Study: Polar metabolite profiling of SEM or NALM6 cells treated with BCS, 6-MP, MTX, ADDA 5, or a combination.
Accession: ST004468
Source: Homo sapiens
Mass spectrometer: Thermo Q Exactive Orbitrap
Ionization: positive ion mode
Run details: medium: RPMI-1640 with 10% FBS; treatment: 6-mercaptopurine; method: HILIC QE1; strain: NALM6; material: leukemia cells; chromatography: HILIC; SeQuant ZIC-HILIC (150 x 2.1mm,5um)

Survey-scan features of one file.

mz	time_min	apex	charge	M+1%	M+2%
372.237	0.17	8.6e4	-	-	-
149.059	0.17	7.0e4	-	-	-
261.067	0.17	6.6e4	-	-	-
182.190	0.17	5.8e4	-	-	-
440.942	0.22	8.7e4	-	-	-
360.374	0.22	7.4e4	-	-	-
215.139	0.22	6.6e4	-	-	-
121.028	0.22	6.3e4	-	-	-
201.232	0.22	5.4e4	-	-	-
171.047	0.24	6.0e4	-	-	-
297.960	0.24	5.9e4	-	-	-
154.990	0.31	2.6e5	-	-	-
144.982	0.31	2.0e5	-	-	-
156.990	0.31	7.1e4	-	-	-
171.076	0.31	4.7e4	-	-	-
168.068	0.34	1.2e5	-	-	-
85.039	0.36	5.8e5	-	-	-
124.096	0.36	4.0e5	-	-	-
124.077	0.36	3.2e5	-	-	-
126.093	0.36	3.1e5	-	-	-
179.027	0.36	1.3e5	-	-	-
123.447	0.36	9.2e4	-	-	-
124.731	0.36	8.9e4	-	-	-
140.016	0.36	5.8e4	-	-	-
115.069	0.36	5.3e4	-	-	-
396.997	0.36	4.4e4	-	-	-
195.076	0.36	4.1e4	-	-	-
142.061	0.39	9.0e4	-	-	-
142.097	0.39	7.7e4	-	-	-
142.049	0.39	7.1e4	-	-	-
156.096	0.39	6.1e4	-	-	-
73.076	0.41	2.4e5	-	-	-
110.060	0.41	4.5e4	-	-	-
196.016	0.44	1.1e5	-	-	-
124.113	0.44	6.5e4	-	-	-
72.044	0.44	5.3e4	-	-	-
273.032	0.44	5.3e4	-	-	-
179.112	0.44	5.2e4	-	-	-
302.247	0.44	4.3e4	-	-	-
213.086	0.44	4.1e4	-	-	-
